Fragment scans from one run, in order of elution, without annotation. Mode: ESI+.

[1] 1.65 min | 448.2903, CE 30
# dominant (over 20%)
88.1120	97.0643	123.0803
# intermediate (5 to 20%)
144.9921

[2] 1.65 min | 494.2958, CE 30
# dominant (over 20%)
76.0592	99.0442	184.0744	273.1876

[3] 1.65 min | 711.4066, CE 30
# dominant (over 20%)
123.1169	184.0733	346.1501	429.2253	629.3262	711.4042
# intermediate (5 to 20%)
89.9157	103.8974	116.9160	165.9904	166.1601	202.1069	284.1833	285.1811	349.7779	389.1915

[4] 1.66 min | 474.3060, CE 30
# dominant (over 20%)
59.0601	88.1119	97.0646	115.0753	119.0860	123.1170

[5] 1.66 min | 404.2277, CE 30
# dominant (over 20%)
59.0601	61.0262	88.1118	92.0620	101.0596	115.0755	227.7845	285.3371	285.7123	294.0171

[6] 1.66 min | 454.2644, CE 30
# dominant (over 20%)
81.1149	88.1120	184.0724	318.0905

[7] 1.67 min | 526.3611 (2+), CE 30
# dominant (over 20%)
375.7667	476.3167	526.3612
# intermediate (5 to 20%)
123.1166	184.1693	202.1071	284.6833	325.7221	334.7277	335.2290	376.2682	456.3010	476.8182	585.3743	868.5511
# minor (up to 5%)
133.0858	166.1588	234.1775	245.1494	284.1850	285.1827	302.1956	326.2243	385.2708	406.2555	426.2722	426.7742	456.8033	467.3477	485.2850	567.3617	586.3743	668.4533	768.4633	869.5557	911.5955

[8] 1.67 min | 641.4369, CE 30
# dominant (over 20%)
184.0732	184.1697	258.1696	641.4387
# intermediate (5 to 20%)
84.0796	155.1671	185.0768	217.1273	267.1147	340.2483	385.2681	541.3531
# minor (up to 5%)
109.9894	350.3755

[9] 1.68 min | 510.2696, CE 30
# dominant (over 20%)
83.4097	88.1120	200.8264	306.2633

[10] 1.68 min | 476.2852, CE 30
# dominant (over 20%)
88.1122	94.0236	115.0755	216.9294

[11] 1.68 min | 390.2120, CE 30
# dominant (over 20%)
71.9262	99.0443	111.1166	113.9722	133.9608	149.0244	184.1703	298.7656

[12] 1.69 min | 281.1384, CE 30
# dominant (over 20%)
77.6057	101.1913	104.9917	133.0648
# intermediate (5 to 20%)
51.6195	52.7972

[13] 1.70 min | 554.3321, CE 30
# dominant (over 20%)
88.1119

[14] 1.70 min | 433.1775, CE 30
# dominant (over 20%)
119.0853
# minor (up to 5%)
135.0809

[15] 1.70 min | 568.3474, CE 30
# dominant (over 20%)
102.1276
# intermediate (5 to 20%)
67.1760	153.4684	486.2854

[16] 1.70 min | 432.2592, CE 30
# dominant (over 20%)
119.0853
# intermediate (5 to 20%)
88.1119	135.0802
# minor (up to 5%)
242.9165

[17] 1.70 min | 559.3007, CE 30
# dominant (over 20%)
128.0706
# intermediate (5 to 20%)
63.0123	115.7528	118.5403	180.5943

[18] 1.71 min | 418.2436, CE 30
# dominant (over 20%)
79.9427	88.1123	99.0439	113.0599	154.1902	165.9849	167.1468	180.2240	187.0191	189.1454

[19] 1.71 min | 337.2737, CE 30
# dominant (over 20%)
80.9752	109.1009	265.8065

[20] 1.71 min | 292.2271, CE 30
# dominant (over 20%)
62.0600	128.9501	147.1185	169.0849	292.2291

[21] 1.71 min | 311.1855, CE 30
# dominant (over 20%)
93.0570	97.1009	123.0409	123.0801

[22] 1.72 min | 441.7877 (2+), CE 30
# dominant (over 20%)
123.1167	216.1228	284.6834	334.7274	335.2289	391.7433	441.7876	585.3737
# intermediate (5 to 20%)
119.0853	184.1320	184.1686	202.1075	234.1770	250.1544	264.6672	284.1848	285.1838	291.1913	392.2467	485.2829	586.3764	628.4198
# minor (up to 5%)
102.0904	115.0392	159.0649	176.0916	217.1256	245.1492	302.1950	314.7118	347.7339	367.2599	371.7286	375.7687	385.2690	528.3281

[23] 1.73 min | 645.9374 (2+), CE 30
# dominant (over 20%)
140.1436	184.0737	341.2443	645.9387
# intermediate (5 to 20%)
185.1569	202.1068	234.0005	285.1824	427.8168	476.3196	485.2854	505.2298	868.5528	1108.7198

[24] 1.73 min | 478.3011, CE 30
# dominant (over 20%)
119.0852	306.2783
# intermediate (5 to 20%)
120.0575	433.1745
# minor (up to 5%)
69.9055	92.9882

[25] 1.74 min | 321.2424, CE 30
# dominant (over 20%)
60.0604	99.0792	123.1160	139.1118	197.8570	279.9237	303.2327	321.2442

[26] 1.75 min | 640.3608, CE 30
# dominant (over 20%)
184.0732
# intermediate (5 to 20%)
185.0765
# minor (up to 5%)
86.0966	104.1069

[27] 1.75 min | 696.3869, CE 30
# dominant (over 20%)
184.0732
# minor (up to 5%)
86.0959	696.3812

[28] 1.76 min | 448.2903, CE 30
# dominant (over 20%)
81.0696	85.0282	88.1120	168.1386

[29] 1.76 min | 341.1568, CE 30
# dominant (over 20%)
95.0855	121.1007	123.0799	127.1116	130.9055	209.0781	341.1569

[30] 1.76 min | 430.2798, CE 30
# dominant (over 20%)
58.0653	88.1120	101.9495	123.1168	176.1418	202.1071	216.1237	342.2795	360.2208	413.3508

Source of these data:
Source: Caenorhabditis elegans
Acquired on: Thermo Orbitrap ID-X Tribrid
Time: day 1 adult
Medium: NGM plates with OP50, 51 mM NaCl
Genotype: wild type
Material: whole worms (day 1 adults)
Method: positive mode lipidomics, C18
Sample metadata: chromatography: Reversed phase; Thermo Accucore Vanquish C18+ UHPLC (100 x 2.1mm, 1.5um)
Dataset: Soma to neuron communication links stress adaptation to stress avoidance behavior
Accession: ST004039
